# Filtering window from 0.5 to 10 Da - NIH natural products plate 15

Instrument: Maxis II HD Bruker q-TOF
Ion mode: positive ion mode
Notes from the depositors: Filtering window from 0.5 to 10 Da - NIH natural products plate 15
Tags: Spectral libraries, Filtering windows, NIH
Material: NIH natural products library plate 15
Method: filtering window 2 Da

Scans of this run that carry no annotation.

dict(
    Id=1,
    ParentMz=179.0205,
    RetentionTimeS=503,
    peaks={101.0032: 100, 119.0489: 6, 151.0768: 2, 102.0061: 2}
)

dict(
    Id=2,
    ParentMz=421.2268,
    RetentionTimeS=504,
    peaks={223.0949: 100, 224.0979: 8, 221.1149: 5}
)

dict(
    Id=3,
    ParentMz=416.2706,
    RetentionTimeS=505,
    peaks={127.0757: 100, 201.1124: 66, 181.1227: 65, 199.1334: 45, 125.0963: 43, 183.1016: 40, 143.0705: 36, 165.0909: 10, 125.0598: 9, 107.0851: 7, 139.1114: 6, 128.0790: 6, 81.0700: 5, 381.2277: 5, 202.1166: 5, 182.1255: 5, 123.0807: 4, 399.2383: 4}
)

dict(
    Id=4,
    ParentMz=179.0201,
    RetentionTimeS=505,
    peaks={101.0034: 100, 119.0489: 7, 151.0715: 3, 161.1040: 2}
)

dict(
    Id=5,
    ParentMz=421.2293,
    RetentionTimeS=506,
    peaks={223.0954: 100, 224.0982: 8, 221.1156: 4}
)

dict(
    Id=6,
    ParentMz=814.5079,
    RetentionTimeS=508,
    peaks={201.1127: 100, 399.2377: 63, 183.1019: 47, 199.1335: 42, 416.2638: 39, 381.2270: 18, 165.0914: 17, 181.1226: 16, 400.2417: 8, 123.0803: 8, 127.0752: 8, 125.0955: 7, 202.1168: 5, 417.2693: 4, 143.0713: 4, 200.1359: 4, 184.1059: 3}
)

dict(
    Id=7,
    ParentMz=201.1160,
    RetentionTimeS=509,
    peaks={165.0915: 100, 127.0765: 85, 123.0800: 45, 183.1029: 35, 95.0841: 17, 166.0905: 13, 137.0953: 12, 81.0728: 9, 124.0874: 7, 93.0759: 5, 125.0597: 4, 182.9564: 4, 184.1048: 4, 117.0725: 3, 61.8944: 3, 181.0803: 3, 159.1193: 3, 106.0731: 3}
)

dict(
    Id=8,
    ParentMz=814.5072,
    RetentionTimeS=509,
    peaks={201.1125: 100, 399.2376: 77, 183.1019: 47, 416.2637: 45, 199.1334: 44, 381.2281: 27, 181.1229: 20, 165.0913: 17, 127.0751: 9, 400.2407: 9, 123.0806: 8, 202.1154: 7, 417.2716: 6, 125.0968: 6, 143.0704: 4, 200.1357: 4, 382.2294: 4, 184.1061: 4}
)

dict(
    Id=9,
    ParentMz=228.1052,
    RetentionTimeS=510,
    peaks={228.1042: 100, 201.0477: 50, 163.1139: 48, 137.1316: 40, 135.1180: 37, 204.1144: 31, 79.0563: 30, 181.1266: 30, 95.0864: 29, 145.1053: 25, 186.9546: 24, 204.9723: 23, 219.0946: 23, 107.0852: 23, 138.0146: 22, 182.1321: 22, 191.1773: 21, 181.9536: 21}
)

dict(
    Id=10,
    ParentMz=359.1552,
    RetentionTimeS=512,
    peaks={195.0669: 100, 359.1500: 45, 191.0712: 27, 196.0690: 7, 192.0744: 2}
)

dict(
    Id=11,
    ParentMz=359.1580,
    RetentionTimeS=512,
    peaks={195.0687: 100, 191.0722: 43, 196.0696: 7, 192.0743: 3, 341.1380: 3, 163.0761: 2}
)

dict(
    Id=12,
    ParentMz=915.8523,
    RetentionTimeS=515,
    peaks={557.1869: 100, 557.6978: 65, 558.1913: 43, 736.2699: 16, 736.7562: 6, 557.7565: 5, 558.6959: 5, 557.3505: 3, 737.7776: 3, 557.6321: 3, 555.2501: 2}
)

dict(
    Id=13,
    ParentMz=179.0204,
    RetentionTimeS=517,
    peaks={101.0028: 100, 119.0487: 12, 101.0305: 3}
)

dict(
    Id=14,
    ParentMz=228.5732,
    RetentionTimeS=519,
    peaks={217.0599: 100, 226.0663: 64, 127.0771: 16, 227.0709: 11, 208.0535: 10, 219.0667: 9, 218.0687: 8, 199.0572: 6, 186.9520: 5, 207.0394: 4, 154.9815: 4, 191.0652: 4, 195.0573: 4, 152.9884: 4, 204.9978: 3, 111.0876: 3, 202.0344: 3, 95.0882: 3}
)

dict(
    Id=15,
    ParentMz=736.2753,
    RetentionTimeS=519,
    peaks={381.1294: 100, 557.6922: 18, 557.1890: 17, 382.1301: 12, 378.2706: 11, 381.2013: 10, 377.1927: 10, 377.2575: 7, 359.1568: 7, 558.6935: 7, 558.1862: 6, 378.0120: 6, 391.1685: 5, 529.2922: 5, 379.2304: 5, 379.2924: 5, 350.1685: 5, 647.2734: 5}
)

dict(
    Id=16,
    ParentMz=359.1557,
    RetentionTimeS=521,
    peaks={195.0659: 100, 191.0704: 31, 196.0691: 6, 192.0731: 3}
)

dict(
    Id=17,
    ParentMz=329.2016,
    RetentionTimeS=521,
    peaks={255.1956: 100, 209.1898: 84, 237.1851: 45, 265.1791: 22, 247.1697: 13, 191.1802: 12, 293.1745: 11, 210.1937: 11, 256.1982: 11, 283.1893: 10, 219.1750: 8, 97.1006: 7, 201.1630: 7, 121.1006: 6, 238.1880: 5, 135.1161: 5, 229.1590: 4, 95.0853: 4}
)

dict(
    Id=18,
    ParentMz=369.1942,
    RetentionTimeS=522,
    peaks={255.1965: 100, 351.1769: 68, 209.1901: 57, 323.1833: 47, 279.1932: 44, 283.1920: 43, 237.1836: 42, 265.1795: 24, 169.0099: 20, 311.1850: 19, 293.1747: 15, 307.1867: 11, 247.1658: 10, 191.1775: 10, 219.1747: 6, 97.0990: 5, 352.1848: 5, 177.1646: 5}
)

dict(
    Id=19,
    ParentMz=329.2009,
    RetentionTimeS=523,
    peaks={255.1959: 100, 209.1905: 91, 237.1844: 43, 265.1793: 26, 247.1697: 14, 293.1753: 14, 256.2003: 13, 191.1788: 13, 283.1891: 12, 219.1738: 10, 210.1934: 10, 135.1158: 7, 97.1015: 6, 201.1628: 5, 121.0997: 5, 95.0865: 5, 238.1890: 4, 177.1637: 4}
)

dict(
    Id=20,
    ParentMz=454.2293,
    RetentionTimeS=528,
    peaks={364.1552: 100, 436.2129: 69, 382.1629: 44, 396.1805: 26, 404.1857: 18, 394.1635: 17, 365.1591: 15, 380.1833: 13, 340.1190: 9, 73.0664: 8, 383.1752: 8, 366.1308: 7, 437.2173: 7, 340.1567: 5, 393.1617: 5, 317.0772: 5, 336.1234: 4, 405.1830: 4}
)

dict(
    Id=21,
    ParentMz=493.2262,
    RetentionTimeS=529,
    peaks={164.0347: 100, 127.0755: 55, 247.0717: 42, 136.0396: 36, 219.0770: 32, 229.1439: 14, 265.0819: 14, 248.0697: 5, 165.0375: 4}
)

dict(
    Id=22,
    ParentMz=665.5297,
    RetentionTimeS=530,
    peaks={279.2324: 100, 297.2420: 49, 155.1060: 21, 251.2372: 21, 173.1148: 20, 333.2661: 16, 298.2429: 14, 321.0707: 12, 261.2206: 11, 95.0880: 11, 159.1017: 11, 280.2347: 10, 155.1440: 9, 321.2052: 8, 141.0950: 8, 233.2247: 7, 303.0415: 7, 123.1203: 7}
)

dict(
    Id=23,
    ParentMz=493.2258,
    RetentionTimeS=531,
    peaks={164.0347: 100, 127.0756: 50, 136.0392: 38, 247.0712: 38, 219.0763: 30, 265.0814: 15, 229.1431: 11, 165.0376: 5, 248.0708: 5, 182.0435: 3, 109.0650: 3, 128.0793: 2}
)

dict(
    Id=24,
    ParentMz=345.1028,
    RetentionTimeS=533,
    peaks={330.0736: 100, 331.0770: 14, 315.0492: 11}
)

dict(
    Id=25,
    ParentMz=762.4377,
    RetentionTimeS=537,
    peaks={378.3349: 100, 396.3474: 72, 744.4138: 61, 360.3260: 36, 301.2912: 26, 726.4030: 25, 379.3417: 15, 318.3165: 13, 745.4166: 12, 173.0434: 11, 141.0183: 11, 116.0691: 10, 114.0921: 9, 336.3264: 9, 203.1785: 9, 121.1008: 8, 554.3629: 8, 361.3274: 8}
)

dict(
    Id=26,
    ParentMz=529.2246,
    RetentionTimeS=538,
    peaks={200.0315: 100, 352.1735: 82, 301.0792: 29, 251.1241: 18, 124.0381: 10, 353.1747: 9, 201.0374: 6, 127.0750: 5, 302.0819: 2}
)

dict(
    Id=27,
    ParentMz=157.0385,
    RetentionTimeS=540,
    peaks={79.0216: 100, 116.0052: 27, 146.0078: 16, 125.0121: 10, 137.0016: 5, 80.0228: 5, 107.0002: 2}
)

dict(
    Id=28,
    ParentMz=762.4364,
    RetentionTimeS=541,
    peaks={378.3359: 100, 396.3479: 65, 744.4111: 46, 360.3245: 31, 726.4083: 18, 301.2885: 15, 336.3247: 15, 318.3172: 13, 762.4281: 12, 379.3397: 11, 173.0452: 10, 745.4187: 10, 554.3601: 9, 116.0690: 8, 397.3475: 8, 414.3557: 8, 586.3835: 7, 109.1030: 7}
)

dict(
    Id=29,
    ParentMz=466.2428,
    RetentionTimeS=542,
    peaks={199.0158: 100, 406.2138: 40, 135.1159: 19, 136.0400: 16, 466.2437: 11, 407.2179: 11, 267.0767: 11, 253.0657: 10, 127.0717: 8, 107.0902: 8, 95.0842: 7, 219.0775: 6, 84.0804: 6, 171.0222: 6, 425.1370: 5, 389.1823: 4, 213.0331: 4, 448.2336: 4}
)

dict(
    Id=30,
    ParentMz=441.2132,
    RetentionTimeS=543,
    peaks={131.0491: 100, 242.1181: 34, 441.2094: 17, 132.0509: 9, 243.1224: 9, 301.0703: 7, 366.1689: 6, 275.1359: 4, 265.1774: 4, 423.1792: 3, 423.2643: 2, 157.0947: 2, 185.0949: 2, 423.1444: 2, 127.0764: 2, 213.0414: 2}
)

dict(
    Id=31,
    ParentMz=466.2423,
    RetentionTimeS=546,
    peaks={199.0153: 100, 389.1863: 30, 407.1983: 14, 189.1624: 9, 191.1799: 6, 200.0202: 6, 135.1169: 5, 121.1004: 5, 136.0378: 5, 227.0465: 4, 163.1504: 4, 253.0721: 3, 267.0731: 3, 119.0845: 3, 241.0609: 3, 390.1834: 3, 201.0144: 2, 279.0981: 2}
)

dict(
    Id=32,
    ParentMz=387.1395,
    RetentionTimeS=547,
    peaks={317.0794: 100, 387.1339: 34, 248.9673: 11, 318.0806: 10, 230.9593: 10, 308.9757: 9, 266.9817: 9, 172.9994: 8, 214.9886: 7, 136.9729: 7, 188.9642: 5, 154.9874: 5, 311.1328: 5, 170.9615: 5, 93.0676: 4, 249.9676: 4, 345.1666: 3, 141.0147: 3}
)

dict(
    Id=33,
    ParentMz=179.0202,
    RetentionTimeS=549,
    peaks={149.0594: 100, 101.0033: 63, 121.0274: 24, 144.0327: 18, 103.0060: 12, 150.0647: 11, 84.9966: 10, 126.0217: 7, 162.0419: 5, 176.0672: 5, 119.0504: 4, 97.9898: 4, 122.0302: 4, 167.0614: 3, 139.0251: 3}
)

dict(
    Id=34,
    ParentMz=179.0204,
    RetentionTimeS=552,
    peaks={101.0026: 100, 149.0600: 39, 121.0284: 13, 144.0330: 7, 119.0481: 7, 126.0215: 5, 84.9960: 4, 97.9916: 3, 103.0053: 3, 167.0565: 2, 150.0627: 2}
)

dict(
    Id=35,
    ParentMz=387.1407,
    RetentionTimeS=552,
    peaks={317.0805: 100, 318.0837: 20, 248.9679: 19, 308.9802: 10, 214.9916: 7, 152.9425: 6, 170.9554: 6, 154.9893: 6, 266.9821: 5, 345.1367: 5, 230.9589: 4, 316.1028: 4, 172.9980: 4, 309.1089: 4, 136.9729: 3, 165.0436: 3, 291.0991: 3, 121.0657: 3}
)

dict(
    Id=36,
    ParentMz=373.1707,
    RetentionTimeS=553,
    peaks={195.0651: 100, 205.0863: 35, 177.0545: 9, 196.0677: 8, 341.0774: 3, 355.1530: 3, 206.0886: 3}
)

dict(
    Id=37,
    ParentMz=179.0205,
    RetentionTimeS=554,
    peaks={101.0031: 100, 149.0601: 19, 119.0484: 6, 144.0379: 3, 84.9949: 2, 91.0523: 2}
)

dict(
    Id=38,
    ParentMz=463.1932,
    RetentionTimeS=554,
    peaks={222.9977: 100, 405.2211: 90, 229.0518: 87, 127.0724: 86, 247.0700: 82, 444.1564: 78, 81.0698: 75, 385.1256: 74, 96.0891: 62, 313.2260: 61, 93.0695: 56, 131.0878: 56, 121.1050: 53, 238.1601: 52, 236.0847: 51, 345.0909: 50, 203.1803: 48, 282.0490: 48}
)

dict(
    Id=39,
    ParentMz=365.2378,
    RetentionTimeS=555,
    peaks={231.1380: 100, 161.0600: 58, 187.1119: 41, 133.0653: 18, 213.1273: 17, 189.1269: 13, 203.1428: 12, 232.1411: 10, 201.1276: 9, 171.0797: 5, 188.1152: 5, 185.1312: 4, 99.0798: 4, 162.0624: 4, 195.1160: 4, 81.0698: 3, 143.0856: 3, 175.0740: 3}
)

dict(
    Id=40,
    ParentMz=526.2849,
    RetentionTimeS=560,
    peaks={276.1215: 100, 277.1214: 11, 464.2777: 7, 205.0800: 3, 215.1948: 3, 231.1263: 2, 160.1113: 2}
)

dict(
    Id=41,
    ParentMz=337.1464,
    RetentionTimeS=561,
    peaks={179.9621: 100, 259.1666: 97, 197.9764: 74, 93.0738: 53, 127.0375: 35, 83.0850: 24}
)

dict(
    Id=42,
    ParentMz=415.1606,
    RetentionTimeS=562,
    peaks={119.0856: 100, 337.1412: 27, 135.0804: 21, 338.1445: 5, 281.1384: 4, 120.0889: 3, 133.0645: 3, 147.0654: 2}
)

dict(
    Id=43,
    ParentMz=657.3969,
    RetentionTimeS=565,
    peaks={283.1913: 100, 255.1963: 94, 311.1859: 61, 237.1860: 59, 209.1908: 45, 265.1804: 33, 247.1701: 22, 293.1745: 20, 329.1967: 13, 275.1635: 10, 256.1989: 8, 219.1743: 7, 284.1941: 7, 312.1886: 5, 238.1888: 5, 201.1638: 5, 251.1646: 4, 191.1791: 4}
)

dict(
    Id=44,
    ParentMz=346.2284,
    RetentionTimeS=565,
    peaks={255.1957: 100, 283.1904: 59, 209.1902: 56, 237.1847: 49, 265.1796: 26, 311.1837: 24, 247.1695: 19, 293.1739: 14, 256.1976: 12, 284.1929: 7, 275.1632: 7, 329.1944: 6, 219.1748: 6, 201.1631: 6, 99.0804: 5, 238.1859: 5, 210.1950: 5, 266.1837: 4}
)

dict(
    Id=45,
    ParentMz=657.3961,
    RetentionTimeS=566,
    peaks={255.1962: 100, 283.1908: 98, 237.1858: 67, 311.1857: 57, 209.1907: 47, 265.1803: 38, 247.1701: 21, 293.1736: 21, 329.1962: 16, 275.1648: 10, 284.1932: 9, 256.2000: 9, 219.1747: 7, 312.1884: 6, 238.1877: 6, 251.1639: 5, 201.1652: 5, 191.1796: 4}
)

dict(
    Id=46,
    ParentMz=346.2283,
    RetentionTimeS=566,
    peaks={255.1948: 100, 209.1902: 53, 283.1902: 51, 237.1844: 49, 311.1846: 32, 265.1790: 26, 99.0810: 22, 247.1693: 18, 231.1362: 15, 256.2012: 12, 293.1742: 11, 213.1278: 11, 249.1474: 11, 346.2237: 9, 219.1752: 9, 329.1965: 9, 284.1918: 8, 210.1927: 6}
)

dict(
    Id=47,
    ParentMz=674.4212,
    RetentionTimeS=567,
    peaks={346.2221: 100, 283.1906: 36, 311.1849: 35, 329.1947: 15, 255.1954: 12, 347.2254: 8, 237.1839: 8, 209.1894: 6, 265.1786: 5, 346.2695: 3, 293.1737: 3, 312.1873: 3, 284.1950: 3}
)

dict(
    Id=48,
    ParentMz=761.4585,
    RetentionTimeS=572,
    peaks={363.2156: 100, 247.1325: 58, 185.1325: 24, 265.1444: 22, 229.1209: 19, 364.2225: 13, 217.1234: 5, 381.2274: 5, 99.0822: 4, 248.1373: 3, 230.1248: 3, 211.1147: 3, 189.1243: 3, 201.1286: 2, 173.1311: 2, 186.1369: 2, 143.0852: 2}
)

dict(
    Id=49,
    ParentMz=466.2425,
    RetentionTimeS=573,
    peaks={199.0166: 100, 389.1870: 18, 135.1168: 12, 267.0771: 12, 177.1640: 10, 200.0180: 7, 121.1021: 5, 390.1877: 4, 191.1822: 3, 255.0774: 3, 241.0614: 3, 293.0934: 3, 213.0327: 2, 107.0845: 2, 109.1005: 2, 189.1644: 2}
)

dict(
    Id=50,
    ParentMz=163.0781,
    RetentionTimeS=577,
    peaks={163.0755: 100, 131.0477: 41, 132.0523: 9, 145.0666: 8, 102.9727: 6, 84.9565: 5, 103.0580: 5, 135.0794: 4, 131.0765: 3, 93.0752: 3, 99.0422: 3, 116.9649: 3, 104.0579: 3, 120.9782: 3, 113.9638: 2, 69.0908: 2, 82.8822: 2, 139.1185: 2}
)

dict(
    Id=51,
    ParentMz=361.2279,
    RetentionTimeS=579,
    peaks={265.1797: 100, 297.2060: 99, 115.0389: 56, 255.1951: 50, 209.1898: 27, 237.1843: 23, 293.1763: 14, 283.1905: 12, 298.2096: 12, 266.1830: 10, 247.1697: 9, 219.1749: 5, 343.2121: 5, 275.1643: 4, 311.1853: 4, 256.1985: 4, 87.0441: 3, 111.0434: 3}
)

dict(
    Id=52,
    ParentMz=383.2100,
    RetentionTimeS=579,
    peaks={305.1509: 100, 293.2096: 48, 337.1972: 23, 321.2037: 22, 365.1905: 19, 306.1532: 16, 183.0255: 14, 351.1812: 12, 305.0796: 4, 205.1224: 4, 337.0941: 3, 294.2107: 3, 101.0031: 3, 352.1817: 3, 323.1764: 2, 366.1969: 2, 322.2045: 2, 221.0251: 2}
)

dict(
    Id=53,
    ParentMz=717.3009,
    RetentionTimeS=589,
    peaks={249.0766: 100, 389.1552: 56, 221.0766: 25, 195.0633: 24, 417.1479: 15, 317.1364: 13, 549.2094: 11, 381.1374: 9, 321.1490: 7, 169.0851: 6, 250.2777: 6, 390.1585: 6, 353.1410: 5, 321.1063: 5, 123.0422: 5, 670.6945: 5, 171.0137: 5, 127.0746: 4}
)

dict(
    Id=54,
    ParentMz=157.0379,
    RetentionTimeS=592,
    peaks={79.0219: 100, 116.0044: 13, 125.0105: 10, 146.0092: 7, 106.9984: 2}
)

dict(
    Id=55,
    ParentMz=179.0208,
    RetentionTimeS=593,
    peaks={101.0029: 100, 119.0477: 7, 119.0132: 3, 102.0018: 2}
)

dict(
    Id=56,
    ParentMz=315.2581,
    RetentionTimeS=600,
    peaks={279.2311: 100, 149.0593: 36, 241.0891: 30, 113.0930: 28, 223.0606: 24, 225.0430: 23, 149.1292: 23, 233.2292: 22, 261.2244: 22, 298.2334: 17, 133.1058: 15, 177.1684: 15, 147.1208: 15, 181.1225: 14, 123.1141: 13, 98.0995: 13, 150.0567: 12, 81.0696: 12}
)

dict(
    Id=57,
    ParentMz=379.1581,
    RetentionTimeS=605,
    peaks={186.0658: 100, 187.0698: 10, 248.0654: 4, 173.0562: 3, 171.0428: 3, 204.0777: 3, 216.0754: 3}
)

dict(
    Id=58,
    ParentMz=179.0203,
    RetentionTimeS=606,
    peaks={101.0033: 100, 119.0519: 4, 102.0046: 4}
)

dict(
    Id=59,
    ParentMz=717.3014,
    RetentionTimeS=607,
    peaks={249.0767: 100, 389.1597: 48, 221.0817: 41, 195.0661: 40, 317.1385: 13, 417.1542: 12, 381.1336: 9, 250.0800: 9, 390.1618: 7, 151.0756: 5, 353.1380: 5, 222.0836: 3, 549.2119: 3, 196.0697: 2, 165.0544: 2, 418.1559: 2}
)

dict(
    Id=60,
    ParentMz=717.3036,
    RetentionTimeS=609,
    peaks={249.0772: 100, 389.1600: 43, 195.0663: 24, 221.0816: 24, 417.1545: 13, 317.1379: 12, 381.1328: 10, 250.0790: 7, 390.1627: 6, 353.1392: 4, 549.2117: 4, 151.0753: 3}
)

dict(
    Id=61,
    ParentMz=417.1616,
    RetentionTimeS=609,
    peaks={221.0814: 100, 195.0659: 99, 389.1587: 62, 338.1721: 22, 249.0753: 17, 339.1747: 10, 390.1616: 10, 222.0839: 9, 196.0695: 7, 206.0579: 4, 178.0629: 3, 223.0956: 2}
)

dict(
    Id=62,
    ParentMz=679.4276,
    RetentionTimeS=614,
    peaks={395.1805: 100, 307.2243: 50, 396.1815: 14, 649.0928: 9, 308.2222: 6, 239.0137: 5, 104.1106: 5, 354.2124: 4, 355.1473: 4, 363.1707: 4, 86.0924: 4, 403.2317: 4, 193.1602: 4, 383.2320: 4, 182.9925: 4, 398.0869: 4, 398.1782: 4, 121.0613: 4}
)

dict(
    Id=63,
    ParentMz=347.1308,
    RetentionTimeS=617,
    peaks={279.2309: 100, 311.2556: 68, 293.2488: 49, 155.1069: 42, 251.2382: 42, 173.1165: 36, 261.2224: 35, 155.1436: 27, 141.1268: 26, 169.1575: 23, 233.2280: 16, 159.1008: 13, 183.1378: 12, 187.1342: 12, 95.0845: 12, 280.2314: 10, 141.0887: 9, 329.2646: 9}
)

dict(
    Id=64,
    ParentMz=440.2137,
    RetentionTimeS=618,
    peaks={384.1424: 100, 385.1467: 14, 199.0168: 8, 403.1717: 3, 371.2051: 3, 317.0610: 2, 421.1764: 2}
)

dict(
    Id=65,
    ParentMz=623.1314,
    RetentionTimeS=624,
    peaks={591.0947: 100, 329.0111: 45, 531.0734: 26, 592.0997: 23, 559.0670: 20, 275.0555: 15, 563.0991: 13, 257.0431: 12, 287.0565: 6, 303.0315: 6, 549.0817: 6, 532.0768: 5, 330.0129: 4, 175.0766: 4, 315.0317: 3, 347.0230: 3, 229.0528: 3, 609.1030: 3}
)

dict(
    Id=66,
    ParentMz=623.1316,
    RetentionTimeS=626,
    peaks={591.0952: 100, 329.0107: 35, 531.0738: 24, 592.0977: 19, 559.0697: 16, 257.0443: 13, 275.0551: 10, 563.0969: 10, 532.0770: 5, 287.0538: 5, 549.0835: 4, 303.0331: 4, 609.1066: 4, 330.0114: 4, 560.0708: 3, 347.0209: 3, 151.0389: 3, 564.0994: 3}
)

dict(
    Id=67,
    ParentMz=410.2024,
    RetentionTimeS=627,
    peaks={354.1331: 100, 355.1367: 19, 282.0768: 6, 392.1900: 3, 354.1870: 3, 353.1189: 2, 261.0465: 2}
)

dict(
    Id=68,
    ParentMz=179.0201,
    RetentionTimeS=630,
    peaks={101.0032: 100, 119.0473: 10, 120.0513: 3}
)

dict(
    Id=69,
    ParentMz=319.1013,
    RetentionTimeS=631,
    peaks={162.9732: 100, 180.9829: 73, 240.9861: 39, 291.0962: 26, 198.9974: 20, 84.9590: 15, 273.0912: 13, 304.0714: 12, 258.9924: 10, 163.9763: 9, 231.0304: 8, 301.0854: 7, 273.0645: 5, 292.1046: 5, 181.0143: 5, 276.0808: 5, 157.0124: 4, 68.9224: 4}
)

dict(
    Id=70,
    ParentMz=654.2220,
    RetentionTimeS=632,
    peaks={317.0809: 100, 318.0853: 12, 321.1118: 10, 303.1016: 10, 636.2012: 8, 279.1006: 5, 334.1063: 3, 637.2045: 2}
)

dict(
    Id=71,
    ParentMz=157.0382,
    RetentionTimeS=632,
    peaks={79.0208: 100, 146.0085: 15, 116.0053: 10, 125.0107: 8, 137.0075: 4, 107.0005: 3}
)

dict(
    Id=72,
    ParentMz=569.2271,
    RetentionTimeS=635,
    peaks={285.1133: 100, 229.0505: 69, 286.1158: 11, 230.0529: 6}
)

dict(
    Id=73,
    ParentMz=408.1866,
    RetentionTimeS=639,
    peaks={352.1179: 100, 353.1211: 15}
)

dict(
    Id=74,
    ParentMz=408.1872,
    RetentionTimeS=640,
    peaks={352.1182: 100, 353.1203: 16}
)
